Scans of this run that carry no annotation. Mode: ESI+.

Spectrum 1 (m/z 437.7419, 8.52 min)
x = 207.1023 RelativeIntensity = 0.02, x = 210.1279 RelativeIntensity = 0.09, x = 211.1339 RelativeIntensity = 1.00, x = 212.1369 RelativeIntensity = 0.17, x = 234.0911 RelativeIntensity = 0.05, x = 235.0974 RelativeIntensity = 0.55, x = 236.1005 RelativeIntensity = 0.11, x = 237.1105 RelativeIntensity = 0.03, x = 345.1705 RelativeIntensity = 0.03, x = 380.1508 RelativeIntensity = 0.02

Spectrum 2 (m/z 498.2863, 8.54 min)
x = 149.0829 RelativeIntensity = 0.02, x = 192.1009 RelativeIntensity = 0.28, x = 193.1062 RelativeIntensity = 0.04, x = 197.1148 RelativeIntensity = 0.03, x = 210.1264 RelativeIntensity = 0.09, x = 211.1341 RelativeIntensity = 1.00, x = 212.1381 RelativeIntensity = 0.15, x = 328.1942 RelativeIntensity = 0.05, x = 329.2007 RelativeIntensity = 0.03, x = 335.2135 RelativeIntensity = 0.08, x = 356.1911 RelativeIntensity = 0.03, x = 438.2659 RelativeIntensity = 0.19, x = 439.2659 RelativeIntensity = 0.10, x = 498.2872 RelativeIntensity = 0.02

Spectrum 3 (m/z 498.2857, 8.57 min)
x = 192.1036 RelativeIntensity = 0.11, x = 197.1201 RelativeIntensity = 0.05, x = 210.1265 RelativeIntensity = 0.10, x = 211.1343 RelativeIntensity = 1.00, x = 212.1408 RelativeIntensity = 0.10, x = 213.1349 RelativeIntensity = 0.03, x = 273.1745 RelativeIntensity = 0.05, x = 327.1831 RelativeIntensity = 0.02, x = 329.2002 RelativeIntensity = 0.02, x = 335.2114 RelativeIntensity = 0.35, x = 336.2138 RelativeIntensity = 0.08, x = 356.1835 RelativeIntensity = 0.03, x = 438.2646 RelativeIntensity = 0.13, x = 439.2737 RelativeIntensity = 0.06, x = 498.2825 RelativeIntensity = 0.02

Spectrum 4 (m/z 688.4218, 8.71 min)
x = 123.0825 RelativeIntensity = 0.03, x = 126.0563 RelativeIntensity = 0.02, x = 184.0748 RelativeIntensity = 0.06, x = 196.1113 RelativeIntensity = 0.12, x = 197.1191 RelativeIntensity = 1.00, x = 198.1192 RelativeIntensity = 0.10, x = 198.1647 RelativeIntensity = 0.02, x = 219.1747 RelativeIntensity = 0.45, x = 220.1778 RelativeIntensity = 0.07, x = 250.0556 RelativeIntensity = 0.02, x = 279.2235 RelativeIntensity = 0.02, x = 353.0037 RelativeIntensity = 0.02, x = 415.2959 RelativeIntensity = 0.02, x = 422.7125 RelativeIntensity = 0.02, x = 449.8935 RelativeIntensity = 0.03, x = 469.2452 RelativeIntensity = 0.02, x = 470.2549 RelativeIntensity = 0.09, x = 471.2646 RelativeIntensity = 0.04, x = 648.1638 RelativeIntensity = 0.02

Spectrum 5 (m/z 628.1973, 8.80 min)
x = 167.0542 RelativeIntensity = 0.15, x = 223.0635 RelativeIntensity = 0.60, x = 225.0419 RelativeIntensity = 0.42, x = 226.0417 RelativeIntensity = 0.19, x = 267.0026 RelativeIntensity = 0.13, x = 281.0519 RelativeIntensity = 0.12, x = 285.0080 RelativeIntensity = 0.48, x = 297.0813 RelativeIntensity = 0.15, x = 299.0627 RelativeIntensity = 0.81, x = 300.0610 RelativeIntensity = 0.13, x = 301.0526 RelativeIntensity = 0.09, x = 303.0255 RelativeIntensity = 0.09, x = 341.0171 RelativeIntensity = 0.10, x = 355.0710 RelativeIntensity = 1.00, x = 356.0729 RelativeIntensity = 0.41, x = 357.0652 RelativeIntensity = 0.13, x = 359.0266 RelativeIntensity = 0.29, x = 360.0262 RelativeIntensity = 0.14, x = 371.1019 RelativeIntensity = 0.12, x = 372.1044 RelativeIntensity = 0.09, x = 373.0861 RelativeIntensity = 0.10, x = 429.0850 RelativeIntensity = 0.11

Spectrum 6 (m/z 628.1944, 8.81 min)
x = 167.0537 RelativeIntensity = 0.10, x = 223.0626 RelativeIntensity = 0.49, x = 224.0655 RelativeIntensity = 0.12, x = 225.0439 RelativeIntensity = 0.30, x = 226.0418 RelativeIntensity = 0.07, x = 266.9989 RelativeIntensity = 0.11, x = 281.0511 RelativeIntensity = 0.11, x = 285.0087 RelativeIntensity = 0.35, x = 299.0602 RelativeIntensity = 0.71, x = 300.0649 RelativeIntensity = 0.24, x = 301.0602 RelativeIntensity = 0.18, x = 303.0173 RelativeIntensity = 0.20, x = 341.0113 RelativeIntensity = 0.08, x = 355.0696 RelativeIntensity = 1.00, x = 356.0704 RelativeIntensity = 0.31, x = 357.0681 RelativeIntensity = 0.22, x = 359.0263 RelativeIntensity = 0.30, x = 371.0988 RelativeIntensity = 0.19, x = 372.1004 RelativeIntensity = 0.14, x = 373.0833 RelativeIntensity = 0.11, x = 429.0920 RelativeIntensity = 0.08, x = 625.4341 RelativeIntensity = 0.07

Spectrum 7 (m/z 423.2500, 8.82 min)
x = 116.9711 RelativeIntensity = 0.25, x = 116.9837 RelativeIntensity = 0.20, x = 143.0023 RelativeIntensity = 0.19, x = 145.0156 RelativeIntensity = 0.27, x = 147.0105 RelativeIntensity = 0.16, x = 148.9594 RelativeIntensity = 0.24, x = 153.0205 RelativeIntensity = 0.28, x = 158.9953 RelativeIntensity = 0.36, x = 160.9910 RelativeIntensity = 0.19, x = 170.9945 RelativeIntensity = 0.35, x = 173.0098 RelativeIntensity = 0.55, x = 174.9897 RelativeIntensity = 1.00, x = 177.0056 RelativeIntensity = 0.57, x = 181.0526 RelativeIntensity = 0.19, x = 185.0100 RelativeIntensity = 0.18, x = 187.0287 RelativeIntensity = 0.30, x = 189.0062 RelativeIntensity = 0.82, x = 191.0025 RelativeIntensity = 0.25, x = 199.0302 RelativeIntensity = 0.18, x = 203.0223 RelativeIntensity = 0.23, x = 234.0926 RelativeIntensity = 0.19, x = 359.2122 RelativeIntensity = 0.20

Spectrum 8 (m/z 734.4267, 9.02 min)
x = 94.0470 RelativeIntensity = 0.03, x = 123.0150 RelativeIntensity = 0.02, x = 184.0767 RelativeIntensity = 0.16, x = 193.0882 RelativeIntensity = 0.03, x = 203.1238 RelativeIntensity = 0.03, x = 210.1296 RelativeIntensity = 0.10, x = 211.1334 RelativeIntensity = 1.00, x = 212.1387 RelativeIntensity = 0.08, x = 237.1170 RelativeIntensity = 0.03, x = 281.8663 RelativeIntensity = 0.03, x = 302.8303 RelativeIntensity = 0.05, x = 305.0564 RelativeIntensity = 0.03, x = 361.0063 RelativeIntensity = 0.03, x = 379.0490 RelativeIntensity = 0.03, x = 573.3600 RelativeIntensity = 0.02, x = 699.4847 RelativeIntensity = 0.03

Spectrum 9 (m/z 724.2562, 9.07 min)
x = 101.0674 RelativeIntensity = 0.03, x = 124.0355 RelativeIntensity = 0.04, x = 362.0482 RelativeIntensity = 0.04, x = 364.7585 RelativeIntensity = 0.03, x = 367.1162 RelativeIntensity = 0.05, x = 410.2925 RelativeIntensity = 0.04, x = 443.1807 RelativeIntensity = 0.03, x = 505.3070 RelativeIntensity = 0.04, x = 511.1194 RelativeIntensity = 0.03, x = 560.9182 RelativeIntensity = 0.04, x = 627.1506 RelativeIntensity = 0.03, x = 667.1997 RelativeIntensity = 0.07, x = 668.1953 RelativeIntensity = 0.03, x = 669.2131 RelativeIntensity = 0.05, x = 681.5102 RelativeIntensity = 0.04, x = 683.2333 RelativeIntensity = 1.00, x = 684.2344 RelativeIntensity = 0.37, x = 685.2397 RelativeIntensity = 0.37, x = 686.2399 RelativeIntensity = 0.07, x = 688.2142 RelativeIntensity = 0.03, x = 701.2399 RelativeIntensity = 0.03, x = 702.2323 RelativeIntensity = 0.06

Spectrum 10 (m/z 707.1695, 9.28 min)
x = 167.0554 RelativeIntensity = 0.05, x = 183.0985 RelativeIntensity = 0.04, x = 184.0722 RelativeIntensity = 0.11, x = 223.0635 RelativeIntensity = 0.08, x = 224.0705 RelativeIntensity = 0.03, x = 225.0580 RelativeIntensity = 0.07, x = 226.0393 RelativeIntensity = 0.04, x = 285.0142 RelativeIntensity = 0.08, x = 286.0073 RelativeIntensity = 0.04, x = 287.0096 RelativeIntensity = 0.04, x = 299.0633 RelativeIntensity = 0.08, x = 300.0646 RelativeIntensity = 0.05, x = 301.0560 RelativeIntensity = 0.05, x = 355.0694 RelativeIntensity = 0.14, x = 356.0704 RelativeIntensity = 0.06, x = 357.0645 RelativeIntensity = 0.11, x = 358.0784 RelativeIntensity = 0.04, x = 360.0312 RelativeIntensity = 0.05, x = 361.0247 RelativeIntensity = 0.05, x = 376.0737 RelativeIntensity = 0.04, x = 430.0905 RelativeIntensity = 0.04, x = 707.1705 RelativeIntensity = 1.00

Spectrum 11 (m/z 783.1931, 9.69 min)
x = 162.9064 RelativeIntensity = 0.04, x = 185.0721 RelativeIntensity = 0.03, x = 195.0113 RelativeIntensity = 0.04, x = 223.0641 RelativeIntensity = 0.09, x = 287.0022 RelativeIntensity = 0.04, x = 287.8481 RelativeIntensity = 0.04, x = 294.1273 RelativeIntensity = 0.04, x = 299.0573 RelativeIntensity = 0.04, x = 301.0546 RelativeIntensity = 0.09, x = 339.2880 RelativeIntensity = 0.04, x = 356.0730 RelativeIntensity = 0.04, x = 357.0707 RelativeIntensity = 0.08, x = 358.0707 RelativeIntensity = 0.04, x = 359.0763 RelativeIntensity = 0.06, x = 361.0278 RelativeIntensity = 0.08, x = 373.0948 RelativeIntensity = 0.04, x = 375.0741 RelativeIntensity = 0.07, x = 376.0740 RelativeIntensity = 0.03, x = 416.0135 RelativeIntensity = 0.04, x = 431.0984 RelativeIntensity = 0.03, x = 781.1869 RelativeIntensity = 1.00, x = 783.1871 RelativeIntensity = 0.67

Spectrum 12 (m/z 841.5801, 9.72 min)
x = 117.1184 RelativeIntensity = 0.41, x = 118.0926 RelativeIntensity = 0.42, x = 138.9054 RelativeIntensity = 0.42, x = 140.0642 RelativeIntensity = 0.42, x = 157.1237 RelativeIntensity = 0.80, x = 200.1195 RelativeIntensity = 0.43, x = 215.1702 RelativeIntensity = 0.54, x = 253.0975 RelativeIntensity = 0.40, x = 344.7723 RelativeIntensity = 0.57, x = 371.2693 RelativeIntensity = 0.40, x = 417.2461 RelativeIntensity = 0.43, x = 475.2881 RelativeIntensity = 0.76, x = 533.3295 RelativeIntensity = 0.98, x = 591.3745 RelativeIntensity = 0.49, x = 620.9763 RelativeIntensity = 0.42, x = 649.4075 RelativeIntensity = 0.50, x = 650.4152 RelativeIntensity = 0.50, x = 707.4271 RelativeIntensity = 0.40, x = 707.4583 RelativeIntensity = 0.46, x = 765.5034 RelativeIntensity = 1.00, x = 766.4944 RelativeIntensity = 0.46, x = 823.5379 RelativeIntensity = 0.71

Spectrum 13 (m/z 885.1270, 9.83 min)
x = 117.0920 RelativeIntensity = 0.38, x = 175.1344 RelativeIntensity = 0.39, x = 284.8180 RelativeIntensity = 0.29, x = 331.2358 RelativeIntensity = 0.26, x = 359.2012 RelativeIntensity = 0.28, x = 389.2486 RelativeIntensity = 0.39, x = 402.7488 RelativeIntensity = 0.29, x = 415.2396 RelativeIntensity = 0.25, x = 417.2375 RelativeIntensity = 0.51, x = 475.2871 RelativeIntensity = 0.72, x = 476.2888 RelativeIntensity = 0.24, x = 505.3357 RelativeIntensity = 0.24, x = 533.3276 RelativeIntensity = 0.49, x = 563.3625 RelativeIntensity = 0.24, x = 591.3778 RelativeIntensity = 1.00, x = 621.4156 RelativeIntensity = 0.52, x = 631.4135 RelativeIntensity = 0.25, x = 649.4039 RelativeIntensity = 0.24, x = 707.4847 RelativeIntensity = 0.32, x = 738.5229 RelativeIntensity = 0.27, x = 765.4870 RelativeIntensity = 0.34, x = 796.5606 RelativeIntensity = 0.33

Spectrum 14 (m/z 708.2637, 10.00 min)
x = 279.1168 RelativeIntensity = 0.04, x = 299.0266 RelativeIntensity = 0.03, x = 319.0464 RelativeIntensity = 0.03, x = 333.0625 RelativeIntensity = 0.05, x = 383.0856 RelativeIntensity = 0.04, x = 433.1096 RelativeIntensity = 0.03, x = 435.1190 RelativeIntensity = 0.04, x = 611.1738 RelativeIntensity = 0.04, x = 635.1779 RelativeIntensity = 0.04, x = 651.2130 RelativeIntensity = 0.07, x = 652.2194 RelativeIntensity = 0.05, x = 653.2137 RelativeIntensity = 0.06, x = 667.2387 RelativeIntensity = 1.00, x = 668.2396 RelativeIntensity = 0.43, x = 668.7359 RelativeIntensity = 0.06, x = 669.2321 RelativeIntensity = 0.52, x = 669.7366 RelativeIntensity = 0.04, x = 670.2422 RelativeIntensity = 0.09, x = 671.2159 RelativeIntensity = 0.06, x = 672.2468 RelativeIntensity = 0.03, x = 685.2538 RelativeIntensity = 0.10, x = 687.2380 RelativeIntensity = 0.06

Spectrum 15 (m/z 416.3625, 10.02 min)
x = 133.1008 RelativeIntensity = 0.06, x = 150.0681 RelativeIntensity = 0.29, x = 151.0760 RelativeIntensity = 1.00, x = 152.0789 RelativeIntensity = 0.15, x = 153.0797 RelativeIntensity = 0.05, x = 176.0838 RelativeIntensity = 0.07, x = 177.0915 RelativeIntensity = 0.19, x = 189.1270 RelativeIntensity = 0.19, x = 191.1097 RelativeIntensity = 0.40, x = 192.0773 RelativeIntensity = 0.05, x = 193.1097 RelativeIntensity = 0.05, x = 194.0525 RelativeIntensity = 0.07, x = 205.1228 RelativeIntensity = 0.11, x = 242.8537 RelativeIntensity = 0.05, x = 247.1716 RelativeIntensity = 0.08, x = 257.1909 RelativeIntensity = 0.07, x = 306.8162 RelativeIntensity = 0.05, x = 355.7049 RelativeIntensity = 0.05, x = 369.2643 RelativeIntensity = 0.07, x = 371.2490 RelativeIntensity = 0.08, x = 395.2972 RelativeIntensity = 0.06, x = 416.3610 RelativeIntensity = 0.23

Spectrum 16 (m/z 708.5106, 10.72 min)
x = 115.0814 RelativeIntensity = 0.03, x = 256.8192 RelativeIntensity = 0.04, x = 383.1391 RelativeIntensity = 0.06, x = 439.2048 RelativeIntensity = 0.21, x = 440.2043 RelativeIntensity = 0.04, x = 481.3377 RelativeIntensity = 0.03, x = 495.2657 RelativeIntensity = 0.94, x = 496.2677 RelativeIntensity = 0.29, x = 497.2745 RelativeIntensity = 0.06, x = 551.3315 RelativeIntensity = 0.94, x = 552.3336 RelativeIntensity = 0.43, x = 553.3308 RelativeIntensity = 0.07, x = 554.3259 RelativeIntensity = 0.04, x = 607.3917 RelativeIntensity = 1.00, x = 608.3945 RelativeIntensity = 0.41, x = 609.4039 RelativeIntensity = 0.06, x = 663.4559 RelativeIntensity = 0.54, x = 664.4593 RelativeIntensity = 0.21, x = 665.4583 RelativeIntensity = 0.09, x = 706.1509 RelativeIntensity = 0.06, x = 706.4802 RelativeIntensity = 0.07, x = 706.8214 RelativeIntensity = 0.06

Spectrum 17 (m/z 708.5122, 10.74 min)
x = 439.2055 RelativeIntensity = 0.15, x = 440.2073 RelativeIntensity = 0.04, x = 495.2668 RelativeIntensity = 0.80, x = 496.2675 RelativeIntensity = 0.22, x = 497.2688 RelativeIntensity = 0.05, x = 551.3287 RelativeIntensity = 1.00, x = 552.3335 RelativeIntensity = 0.38, x = 553.3340 RelativeIntensity = 0.08, x = 607.3904 RelativeIntensity = 0.77, x = 608.3959 RelativeIntensity = 0.27, x = 609.3983 RelativeIntensity = 0.10, x = 663.4526 RelativeIntensity = 0.68, x = 664.4592 RelativeIntensity = 0.32, x = 665.4635 RelativeIntensity = 0.06, x = 706.4836 RelativeIntensity = 0.04

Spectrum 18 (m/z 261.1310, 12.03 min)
x = 102.9681 RelativeIntensity = 0.05, x = 121.0710 RelativeIntensity = 0.05, x = 124.0900 RelativeIntensity = 0.05, x = 125.0667 RelativeIntensity = 0.07, x = 134.1066 RelativeIntensity = 0.06, x = 136.0621 RelativeIntensity = 0.05, x = 136.9693 RelativeIntensity = 0.05, x = 149.0555 RelativeIntensity = 0.05, x = 150.9578 RelativeIntensity = 0.06, x = 159.0637 RelativeIntensity = 0.06, x = 161.0947 RelativeIntensity = 0.06, x = 164.1043 RelativeIntensity = 0.05, x = 166.0904 RelativeIntensity = 0.08, x = 184.1031 RelativeIntensity = 0.12, x = 186.0977 RelativeIntensity = 0.10, x = 189.1721 RelativeIntensity = 0.05, x = 202.1111 RelativeIntensity = 0.06, x = 204.1027 RelativeIntensity = 0.05, x = 215.0800 RelativeIntensity = 0.05, x = 221.1508 RelativeIntensity = 0.05, x = 223.1047 RelativeIntensity = 0.05, x = 261.1313 RelativeIntensity = 1.00

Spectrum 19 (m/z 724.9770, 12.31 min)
x = 230.9003 RelativeIntensity = 0.02, x = 560.9854 RelativeIntensity = 0.02, x = 562.0104 RelativeIntensity = 0.03, x = 582.0173 RelativeIntensity = 0.09, x = 602.0236 RelativeIntensity = 0.07, x = 637.9417 RelativeIntensity = 0.04, x = 643.9379 RelativeIntensity = 0.02, x = 663.9430 RelativeIntensity = 0.04, x = 681.9570 RelativeIntensity = 0.15, x = 683.9526 RelativeIntensity = 0.26, x = 685.9509 RelativeIntensity = 0.06, x = 701.9595 RelativeIntensity = 1.00, x = 702.9667 RelativeIntensity = 0.14, x = 703.9584 RelativeIntensity = 0.36, x = 704.9698 RelativeIntensity = 0.05, x = 711.9550 RelativeIntensity = 0.13, x = 713.9542 RelativeIntensity = 0.08, x = 724.9802 RelativeIntensity = 0.04

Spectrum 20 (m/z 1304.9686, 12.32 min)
x = 582.0198 RelativeIntensity = 0.02, x = 602.0272 RelativeIntensity = 0.02, x = 681.9478 RelativeIntensity = 0.03, x = 683.9513 RelativeIntensity = 0.16, x = 685.9464 RelativeIntensity = 0.09, x = 701.9584 RelativeIntensity = 1.00, x = 702.9664 RelativeIntensity = 0.17, x = 703.9583 RelativeIntensity = 0.35, x = 704.9597 RelativeIntensity = 0.03, x = 711.9557 RelativeIntensity = 0.10, x = 713.9515 RelativeIntensity = 0.04, x = 1304.9727 RelativeIntensity = 0.19

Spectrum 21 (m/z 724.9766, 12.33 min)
x = 582.0142 RelativeIntensity = 0.11, x = 602.0223 RelativeIntensity = 0.08, x = 637.9503 RelativeIntensity = 0.04, x = 639.9481 RelativeIntensity = 0.04, x = 661.9492 RelativeIntensity = 0.02, x = 663.9468 RelativeIntensity = 0.05, x = 681.9578 RelativeIntensity = 0.10, x = 683.9494 RelativeIntensity = 0.20, x = 684.9564 RelativeIntensity = 0.04, x = 685.9543 RelativeIntensity = 0.05, x = 701.9624 RelativeIntensity = 1.00, x = 702.1027 RelativeIntensity = 0.02, x = 702.9628 RelativeIntensity = 0.17, x = 703.9611 RelativeIntensity = 0.43, x = 704.9761 RelativeIntensity = 0.04, x = 711.9572 RelativeIntensity = 0.11, x = 712.9634 RelativeIntensity = 0.03, x = 713.9598 RelativeIntensity = 0.03, x = 724.9697 RelativeIntensity = 0.03

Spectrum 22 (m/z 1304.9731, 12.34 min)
x = 602.0303 RelativeIntensity = 0.02, x = 681.9510 RelativeIntensity = 0.02, x = 683.9454 RelativeIntensity = 0.17, x = 684.9536 RelativeIntensity = 0.03, x = 685.9484 RelativeIntensity = 0.05, x = 701.9611 RelativeIntensity = 1.00, x = 702.9639 RelativeIntensity = 0.15, x = 703.9609 RelativeIntensity = 0.42, x = 704.9673 RelativeIntensity = 0.05, x = 711.9579 RelativeIntensity = 0.08, x = 712.9503 RelativeIntensity = 0.03, x = 713.9493 RelativeIntensity = 0.04, x = 1304.9612 RelativeIntensity = 0.17

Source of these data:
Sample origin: Mus musculus
MS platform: impact
Study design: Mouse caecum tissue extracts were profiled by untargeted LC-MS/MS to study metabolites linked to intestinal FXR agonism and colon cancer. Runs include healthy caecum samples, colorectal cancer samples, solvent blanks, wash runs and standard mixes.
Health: healthy
Material: caecum tissue
Method: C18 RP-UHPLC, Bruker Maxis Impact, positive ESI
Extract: methanol-water (1:1)
Title: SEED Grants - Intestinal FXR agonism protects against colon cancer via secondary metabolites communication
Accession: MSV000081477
